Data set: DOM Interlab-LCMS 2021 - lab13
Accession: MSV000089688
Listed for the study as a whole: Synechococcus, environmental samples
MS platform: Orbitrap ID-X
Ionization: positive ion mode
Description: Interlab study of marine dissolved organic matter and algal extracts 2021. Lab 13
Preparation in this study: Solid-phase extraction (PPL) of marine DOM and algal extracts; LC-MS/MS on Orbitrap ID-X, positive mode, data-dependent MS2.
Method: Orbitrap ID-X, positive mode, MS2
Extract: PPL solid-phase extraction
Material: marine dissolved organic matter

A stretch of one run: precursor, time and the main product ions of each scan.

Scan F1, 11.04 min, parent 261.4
#m/z;rel. int.
67.1;13
81.2;13
84.0;5
111.2;16
131.2;16
135.2;41
145.2;13
159.3;20
173.3;16
173.5;20
177.3;14
187.3;13
201.3;26
219.4;32
229.3;14
233.4;14
261.4;100
261.4;26

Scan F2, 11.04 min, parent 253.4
#m/z;rel. int.
57.1;18
79.1;16
81.2;30
93.2;18
95.2;27
109.2;19
115.2;8
119.2;31
133.2;30
137.2;19
175.3;44
193.4;17
198.3;20
203.3;23
221.4;60
225.4;18
253.4;100

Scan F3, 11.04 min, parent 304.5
#m/z;rel. int.
81.2;6
107.2;3
111.2;17
123.2;4
145.2;4
149.3;7
159.3;5
167.3;28
177.3;8
187.3;4
195.3;16
205.3;12
223.4;19
241.4;100
242.4;5
255.4;31

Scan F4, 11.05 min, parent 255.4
#m/z;rel. int.
55.1;9
67.1;16
81.2;26
83.1;28
93.2;18
95.2;21
107.2;21
111.2;87
115.2;6
145.2;19
149.3;32
159.3;19
167.3;100
177.3;29
195.3;60
205.3;36
223.4;66
241.4;62

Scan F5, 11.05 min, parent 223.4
#m/z;rel. int.
67.1;42
79.1;26
81.2;75
83.1;43
93.2;31
95.2;74
107.2;42
111.2;79
114.1;100
131.2;26
142.1;56
145.2;20
149.3;36
160.1;22
167.3;21
173.3;59
191.3;26
223.4;34

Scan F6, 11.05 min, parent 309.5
#m/z;rel. int.
59.1;12
95.2;5
97.2;4
107.2;6
109.2;5
137.2;4
173.5;4
217.3;5
231.4;5
249.4;7
259.4;7
277.4;6
277.5;24
291.5;12
309.5;100
309.5;13

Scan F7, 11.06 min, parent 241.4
#m/z;rel. int.
55.1;11
67.1;12
81.2;16
83.1;37
93.2;17
95.2;21
97.2;10
107.2;14
111.2;54
149.3;26
159.3;13
160.1;4
167.3;100
177.3;13
195.3;28
205.3;15
223.4;29
241.4;26

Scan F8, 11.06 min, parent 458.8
#m/z;rel. int.
81.2;4
88.2;10
95.2;4
121.2;4
123.2;6
139.2;5
173.5;6
215.3;4
215.3;39
270.5;39
271.6;7
391.6;4
409.6;5
409.6;4
441.7;8
458.7;9
458.7;4
458.8;100

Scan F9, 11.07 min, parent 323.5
#m/z;rel. int.
93.2;7
95.2;10
109.2;8
121.2;7
133.2;7
147.3;7
161.3;8
173.5;8
231.4;8
245.4;7
263.4;7
291.4;11
291.5;16
305.5;10
323.5;100
323.5;13

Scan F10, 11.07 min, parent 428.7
#m/z;rel. int.
95.2;27
107.2;29
241.4;25
270.5;42
319.5;37
333.5;26
347.5;50
351.5;100
361.6;27
379.6;71
379.6;38
387.6;33
393.6;29
393.6;32
411.6;38
428.6;31
428.8;62

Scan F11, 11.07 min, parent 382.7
#m/z;rel. int.
109.2;16
115.2;50
117.2;28
129.2;19
149.2;81
173.3;100
173.5;23
199.3;53
273.4;16
287.4;19
301.4;15
305.5;22
319.5;15
333.5;36
347.5;19
365.6;30
365.7;59
366.7;15

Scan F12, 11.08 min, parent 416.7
#m/z;rel. int.
95.2;35
109.2;38
121.2;42
123.2;34
167.2;39
229.3;33
275.4;34
289.5;37
303.5;31
317.5;100
335.5;36
349.5;76
367.5;37
367.6;43
399.6;46
416.6;35
416.7;37

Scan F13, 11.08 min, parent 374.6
#m/z;rel. int.
165.2;56
229.4;8
247.4;38
257.4;8
265.4;30
275.4;92
276.4;16
279.5;27
289.5;11
293.5;100
294.5;17
307.5;57
308.5;12
325.5;19
333.5;15
339.6;12

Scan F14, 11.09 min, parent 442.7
#m/z;rel. int.
95.2;13
109.2;13
123.2;13
173.5;17
199.3;14
270.5;54
301.4;18
315.5;20
333.5;20
361.5;23
375.6;16
375.6;14
393.6;52
401.6;15
407.6;20
425.6;21
442.7;12
442.8;100

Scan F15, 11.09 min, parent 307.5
#m/z;rel. int.
81.2;11
95.2;14
107.2;12
119.2;12
137.2;10
163.2;11
173.3;11
229.4;12
233.3;12
247.4;15
257.4;16
275.4;54
289.5;18
289.5;23
307.5;100
307.5;41

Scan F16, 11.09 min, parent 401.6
#m/z;rel. int.
83.1;12
95.2;9
101.2;27
111.2;45
129.2;33
133.2;8
137.2;7
147.2;9
183.3;15
201.3;100
255.4;8
273.4;13
317.5;9
349.6;8
401.6;19
401.6;92

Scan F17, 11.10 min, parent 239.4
#m/z;rel. int.
81.1;3
81.2;15
85.1;3
93.2;9
95.2;31
109.2;15
119.2;10
123.2;22
137.2;12
155.3;12
165.3;78
175.3;13
179.3;12
193.4;14
198.4;18
207.3;22
221.4;100
239.4;37

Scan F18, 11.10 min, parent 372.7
#m/z;rel. int.
81.2;25
93.1;27
95.2;44
107.2;27
109.2;34
121.2;27
129.2;85
133.2;28
137.2;26
269.5;29
270.5;47
305.5;58
313.5;27
323.5;36
341.5;35
355.5;30
372.7;100
372.7;49

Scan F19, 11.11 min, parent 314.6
#m/z;rel. int.
58.1;14
71.2;2
81.2;1
85.2;1
95.2;2
107.2;1
109.2;2
118.2;19
149.2;3
173.5;1
255.4;2
255.5;1
257.4;1
265.4;1
283.5;2
314.6;100

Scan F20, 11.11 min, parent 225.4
#m/z;rel. int.
55.1;23
57.1;27
67.1;18
81.2;38
83.2;21
93.2;20
95.2;54
100.2;18
109.2;21
117.1;24
118.1;70
119.2;18
141.1;25
162.1;33
175.3;28
197.3;100
225.4;21
225.4;53

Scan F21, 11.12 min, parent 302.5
#m/z;rel. int.
57.1;5
81.2;3
95.2;5
107.2;3
133.2;3
135.3;3
149.3;3
174.3;7
189.4;8
192.3;4
224.4;4
225.4;42
229.3;2
235.4;3
253.4;100
254.4;6
271.4;22

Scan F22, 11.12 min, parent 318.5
#m/z;rel. int.
67.1;13
81.2;16
95.2;23
107.2;11
111.2;17
131.2;11
149.3;13
153.2;11
173.3;100
175.3;20
191.3;74
193.4;17
219.4;13
223.4;87
237.4;30
269.4;34

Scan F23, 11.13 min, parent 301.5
#m/z;rel. int.
67.1;24
81.2;26
95.2;36
107.2;17
109.2;14
111.2;21
131.2;18
149.3;20
153.2;13
173.3;100
175.3;18
191.3;66
223.4;59
225.4;19
237.4;28
253.4;46

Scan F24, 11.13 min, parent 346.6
#m/z;rel. int.
81.2;35
95.2;41
109.2;35
121.2;21
133.2;20
135.3;24
151.3;18
153.2;31
215.4;59
233.4;57
251.4;39
261.4;48
265.5;92
279.5;100
311.5;65
329.6;17

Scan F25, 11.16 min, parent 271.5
#m/z;rel. int.
81.2;9
95.2;12
109.2;8
119.2;13
123.2;13
133.2;11
137.2;8
175.3;32
185.3;13
193.4;22
203.3;17
221.4;100
239.4;38
253.4;9
257.4;20
271.4;11

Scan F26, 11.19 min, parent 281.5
#m/z;rel. int.
57.1;9
81.2;9
93.2;11
95.2;10
107.2;10
109.2;10
119.2;10
123.2;7
139.2;10
147.3;10
151.2;8
173.5;21
175.3;28
221.4;38
249.4;100
281.5;9
281.6;21

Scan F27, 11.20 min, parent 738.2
#m/z;rel. int.
92.6;5
94.3;5
95.1;5
115.3;6
119.3;6
173.5;49
173.5;17
192.2;6
202.2;5
239.5;6
271.4;6
275.4;6
298.6;14
310.3;5
349.6;5
416.0;6
738.0;7
738.2;100

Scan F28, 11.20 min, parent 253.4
#m/z;rel. int.
81.2;11
93.2;9
95.2;13
107.2;8
119.2;26
123.2;9
133.2;15
137.2;9
165.3;9
175.3;62
185.3;14
193.4;27
203.3;32
221.4;100
235.4;15
253.4;40

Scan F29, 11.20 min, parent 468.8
#m/z;rel. int.
86.2;9
89.1;10
104.2;69
121.2;5
123.2;5
133.2;7
173.5;7
184.3;100
185.3;7
239.4;10
283.5;5
359.5;5
419.6;11
420.6;5
433.7;6
433.7;5
450.7;9
468.8;56

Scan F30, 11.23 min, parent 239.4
#m/z;rel. int.
89.1;16
95.2;16
99.1;4
109.2;13
119.2;13
123.2;17
133.2;11
137.2;12
161.3;13
165.3;12
173.5;16
175.3;14
203.3;13
207.3;17
221.4;40
239.4;100
239.4;26

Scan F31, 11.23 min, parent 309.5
#m/z;rel. int.
59.1;16
73.1;4
95.2;6
107.2;5
109.2;15
135.2;9
137.2;8
139.2;11
146.9;2
149.3;9
151.3;10
167.3;7
191.3;7
193.4;10
195.3;100
237.4;6
269.4;46

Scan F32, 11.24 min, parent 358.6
#m/z;rel. int.
93.1;4
95.1;25
95.2;11
109.2;30
109.2;10
149.2;9
245.4;12
263.5;19
273.5;16
276.4;11
291.5;100
292.5;16
299.5;10
309.5;35
323.5;33
327.5;9
341.6;17
358.7;8

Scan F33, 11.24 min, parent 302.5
#m/z;rel. int.
57.1;6
81.2;3
95.1;2
95.2;3
107.2;2
115.2;2
119.2;2
135.3;7
189.4;6
225.4;27
235.4;11
253.4;100
254.4;6
267.5;2

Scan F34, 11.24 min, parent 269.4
#m/z;rel. int.
57.1;12
95.2;11
107.2;8
109.2;25
135.2;13
137.2;10
139.2;18
149.3;17
151.3;16
167.3;21
175.3;7
191.3;11
193.4;9
195.3;100
237.4;14
269.4;14

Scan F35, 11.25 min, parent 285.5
#m/z;rel. int.
57.1;7
95.1;7
95.2;8
109.2;7
119.2;6
133.2;7
135.3;9
189.4;15
195.3;23
217.4;9
225.4;33
235.4;60
253.4;100
267.5;8
269.4;26
285.4;6

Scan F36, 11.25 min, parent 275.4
#m/z;rel. int.
119.2;16
133.2;17
135.2;7
149.2;40
161.3;18
173.5;28
197.3;17
201.3;15
201.3;15
202.2;6
215.3;22
215.4;36
217.3;27
243.4;56
275.4;19
275.4;100
275.5;27
275.5;45

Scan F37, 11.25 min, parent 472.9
#m/z;rel. int.
81.2;5
88.2;10
107.2;5
125.2;5
135.2;4
229.4;46
231.4;4
270.5;45
271.6;6
299.5;5
331.5;4
345.5;4
391.6;5
423.6;7
431.6;6
455.7;5
472.7;6
472.9;100

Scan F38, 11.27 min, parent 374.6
#m/z;rel. int.
97.2;5
125.2;6
137.2;6
149.2;6
173.5;9
173.5;6
229.4;7
247.4;16
251.4;6
265.4;15
275.4;100
276.4;19
293.5;20
307.5;42
308.5;9
325.5;8

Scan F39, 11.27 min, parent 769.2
#m/z;rel. int.
90.0;5
90.3;5
91.5;6
100.4;4
103.7;6
115.7;5
119.2;6
125.2;6
127.2;7
127.5;6
133.2;7
137.3;6
146.8;8
173.5;17
173.5;100
207.3;8
311.0;10

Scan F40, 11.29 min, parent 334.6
#m/z;rel. int.
69.1;45
83.2;38
111.2;58
129.2;97
143.2;59
143.2;43
157.2;37
157.3;18
161.2;18
165.2;20
173.5;18
175.3;100
189.3;61
193.3;22
293.5;25
303.5;18
334.7;6

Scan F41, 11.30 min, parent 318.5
#m/z;rel. int.
107.2;4
113.2;3
149.3;3
167.3;27
173.3;3
181.3;3
191.3;3
201.3;6
209.4;7
219.4;7
237.4;23
241.4;4
255.4;100
256.4;8
269.4;22
270.4;3

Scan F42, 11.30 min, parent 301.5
#m/z;rel. int.
95.2;7
97.2;6
107.2;6
113.2;6
149.3;8
167.3;41
173.3;7
201.3;9
209.4;11
219.4;13
237.4;55
253.4;17
255.4;100
256.4;6
269.4;6
301.6;21

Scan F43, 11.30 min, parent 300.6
#m/z;rel. int.
57.1;10
58.1;24
95.2;11
97.2;7
104.2;25
107.2;7
113.2;7
149.3;8
167.3;45
173.3;7
201.3;10
209.4;11
219.4;11
237.4;21
255.4;72
300.6;100

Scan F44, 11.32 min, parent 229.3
#m/z;rel. int.
57.1;14
69.1;34
81.2;55
83.2;27
93.2;14
95.2;100
109.2;39
121.2;20
128.1;7
130.3;40
133.2;22
145.1;7
151.3;43
161.3;24
173.5;16
197.3;22
215.4;72
229.3;18

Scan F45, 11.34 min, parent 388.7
#m/z;rel. int.
95.2;11
111.2;10
115.2;5
121.2;17
167.3;10
173.5;9
201.4;11
225.4;13
243.4;26
261.4;100
262.4;18
275.5;28
289.5;24
307.5;69
308.5;14
321.5;10
339.6;32

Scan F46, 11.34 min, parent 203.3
#m/z;rel. int.
55.1;4
69.1;1
79.1;7
81.2;27
83.1;20
119.2;5
121.2;11
133.2;4
135.2;3
147.2;11
150.1;1
157.3;3
161.3;18
170.3;5
173.5;4
175.3;3
185.3;4
203.3;100

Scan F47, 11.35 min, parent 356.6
#m/z;rel. int.
81.2;11
95.2;12
99.2;7
109.2;10
123.2;12
123.2;9
140.2;26
141.2;7
158.3;100
173.5;6
176.3;55
289.5;7
289.5;9
307.5;7
307.5;7
338.6;22
356.6;41
356.7;10

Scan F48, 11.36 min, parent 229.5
#m/z;rel. int.
57.1;27
69.1;4
74.2;9
81.2;7
83.2;4
95.2;13
109.2;5
128.1;8
130.3;100
133.2;5
145.1;2
151.3;9
156.3;10
173.5;4
215.4;11
229.3;7
229.4;5
229.5;26

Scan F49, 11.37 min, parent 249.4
#m/z;rel. int.
59.1;11
69.1;12
81.2;10
85.0;14
107.2;15
121.2;10
133.2;14
144.1;5
147.3;13
161.3;10
163.3;14
171.3;10
173.3;12
189.4;12
203.4;13
213.4;28
231.4;20
249.4;100

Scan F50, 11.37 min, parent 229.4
#m/z;rel. int.
57.1;24
67.1;4
74.2;8
81.2;6
83.2;4
95.2;11
109.2;5
128.1;5
130.3;100
133.2;6
146.8;4
151.3;4
151.3;8
156.3;6
215.4;8
229.3;10
229.4;6
229.5;31

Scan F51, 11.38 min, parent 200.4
#m/z;rel. int.
56.0;11
57.1;5
74.2;12
88.2;4
91.0;3
115.1;13
116.3;3
118.1;10
130.3;10
136.1;4
138.1;5
144.3;6
147.5;3
159.1;8
173.5;10
183.4;3
200.3;40
200.4;100

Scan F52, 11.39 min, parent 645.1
#m/z;rel. int.
87.1;12
89.1;3
117.2;5
129.2;3
133.2;2
145.2;100
146.2;6
161.3;2
173.5;17
203.3;6
233.3;2
609.9;2
628.1;5
629.1;3
645.1;16

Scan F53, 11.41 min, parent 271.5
#m/z;rel. int.
69.1;8
81.2;10
83.2;8
93.2;12
95.2;19
109.2;13
119.2;23
123.2;9
133.2;11
137.2;13
175.3;44
185.3;13
193.4;26
203.3;17
221.4;29
257.4;100

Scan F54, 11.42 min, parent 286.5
#m/z;rel. int.
67.1;7
69.1;12
81.2;9
83.2;8
95.2;16
97.2;6
107.2;5
109.2;12
121.2;11
135.3;11
152.3;6
191.4;15
208.4;16
209.4;9
236.4;12
254.5;100

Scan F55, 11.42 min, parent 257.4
#m/z;rel. int.
55.1;3
69.1;11
81.2;16
83.2;12
93.2;15
95.2;32
109.2;18
119.2;29
123.2;13
133.2;14
137.2;18
175.3;55
185.3;16
193.4;34
203.3;16
221.4;26
257.4;100

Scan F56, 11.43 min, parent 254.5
#m/z;rel. int.
55.1;9
57.1;9
67.1;8
69.1;18
71.2;8
81.2;7
91.1;8
95.2;17
109.2;13
121.2;7
135.3;8
173.5;16
198.3;100
208.4;17
223.2;5
236.4;10
254.4;51
254.5;43

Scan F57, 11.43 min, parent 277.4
#m/z;rel. int.
105.2;8
109.2;9
123.2;34
139.2;45
149.2;16
157.3;7
171.3;27
173.5;27
189.3;7
193.3;16
199.3;45
217.3;100
217.4;8
245.4;42
245.4;10
249.4;15
277.4;14
277.5;8

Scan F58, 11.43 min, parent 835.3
#m/z;rel. int.
91.1;8
95.2;12
127.2;10
145.2;31
145.2;9
150.0;8
163.2;25
171.3;8
173.5;8
173.5;20
173.5;95
239.5;26
278.6;10
313.6;100
314.6;27
331.6;74
332.6;32
446.3;10

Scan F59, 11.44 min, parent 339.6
#m/z;rel. int.
81.2;23
95.2;18
109.2;20
121.2;18
123.2;13
133.2;13
135.3;14
146.9;9
233.4;16
257.4;13
265.4;15
275.4;79
279.5;71
289.5;26
307.5;100
308.5;18
321.6;18

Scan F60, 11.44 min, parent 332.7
#m/z;rel. int.
81.2;2
91.1;34
92.1;1
95.2;1
109.2;1
139.2;2
187.3;3
205.4;3
237.4;5
240.5;25
241.5;2
283.5;2
332.7;100

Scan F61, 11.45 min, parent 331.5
#m/z;rel. int.
81.2;37
91.1;63
95.2;28
109.2;28
121.2;16
139.2;32
173.5;13
187.3;66
205.4;92
207.4;11
237.4;100
240.5;48
251.4;22
283.5;32
315.5;12
331.5;19

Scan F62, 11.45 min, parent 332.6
#m/z;rel. int.
81.2;4
91.1;32
95.2;3
109.2;3
121.2;2
139.2;4
187.3;10
205.4;11
206.4;1
207.4;1
237.4;14
238.4;2
240.5;25
251.4;2
283.5;3
315.5;2
332.7;100

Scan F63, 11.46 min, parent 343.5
#m/z;rel. int.
81.2;15
95.2;15
107.2;9
109.2;12
111.2;10
133.2;12
137.2;48
173.5;16
231.4;14
249.4;9
277.5;100
278.5;18
285.5;13
295.5;26
309.5;9
327.5;12

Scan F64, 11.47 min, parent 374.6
#m/z;rel. int.
95.1;5
123.2;5
151.2;3
233.4;17
247.4;8
251.4;6
265.4;35
266.4;5
275.4;100
276.4;16
293.5;14
307.5;62
308.5;11
325.5;9
339.6;11
343.6;4

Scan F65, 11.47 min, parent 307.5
#m/z;rel. int.
95.2;9
111.2;7
123.2;8
135.2;6
145.2;7
173.5;9
229.4;9
231.4;7
233.4;32
247.4;21
265.4;7
275.4;100
279.5;8
289.5;10
289.5;9
307.5;42
307.5;7

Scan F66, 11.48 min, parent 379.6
#m/z;rel. int.
81.2;4
95.2;5
107.2;4
121.2;5
146.9;3
147.2;5
232.3;13
250.3;10
269.4;5
285.5;4
319.5;6
331.5;7
345.5;6
347.5;6
361.6;4
379.6;100
379.6;9

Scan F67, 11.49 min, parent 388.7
#m/z;rel. int.
217.4;6
243.4;6
261.4;29
279.5;26
289.5;72
290.5;12
293.5;18
303.5;6
307.5;100
308.5;18
321.5;37
322.5;8
339.6;16
340.6;5
347.5;11
353.6;9
388.7;4

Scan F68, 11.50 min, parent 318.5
#m/z;rel. int.
81.2;3
95.2;3
111.2;12
121.2;3
163.3;5
173.3;3
181.3;25
191.3;3
201.3;3
209.4;11
219.4;4
237.4;21
255.4;100
256.4;9
269.4;24
270.4;3

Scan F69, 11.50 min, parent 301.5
#m/z;rel. int.
81.2;11
83.1;8
85.1;2
93.2;7
95.2;13
107.2;7
111.2;33
115.2;2
121.2;9
163.3;13
173.3;9
181.3;55
201.3;6
209.4;19
219.4;10
237.4;81
255.4;100
269.4;7

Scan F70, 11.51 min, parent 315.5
#m/z;rel. int.
67.1;17
81.2;37
95.2;49
107.2;14
109.2;25
121.2;28
125.2;13
131.2;14
145.2;14
163.3;12
187.3;100
189.4;15
205.4;96
237.4;46
251.4;14
267.5;16

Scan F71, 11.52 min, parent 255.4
#m/z;rel. int.
55.1;10
67.1;14
69.1;13
81.2;22
83.1;38
85.1;7
93.2;19
95.2;27
97.2;15
107.2;17
109.2;11
111.2;69
121.2;18
163.3;27
181.3;100
209.4;30
237.4;60
255.4;40

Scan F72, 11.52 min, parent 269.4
#m/z;rel. int.
81.2;20
83.1;28
85.1;5
93.2;20
95.2;25
107.2;22
111.2;79
121.2;19
163.3;25
173.3;17
181.3;90
191.3;14
209.4;39
219.4;19
237.4;50
255.4;100
269.4;19

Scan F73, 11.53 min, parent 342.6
#m/z;rel. int.
81.2;42
95.2;39
109.2;32
121.2;27
149.2;20
230.4;40
247.5;28
248.4;22
265.5;23
275.5;52
276.4;75
277.5;20
280.5;81
293.5;100
294.5;66
326.5;53

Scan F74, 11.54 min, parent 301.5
#m/z;rel. int.
67.1;9
81.2;14
83.1;10
85.1;3
95.2;17
109.2;9
111.2;32
121.2;13
163.3;12
173.3;11
181.3;56
191.3;10
209.4;22
219.4;10
237.4;72
255.4;100
301.5;9
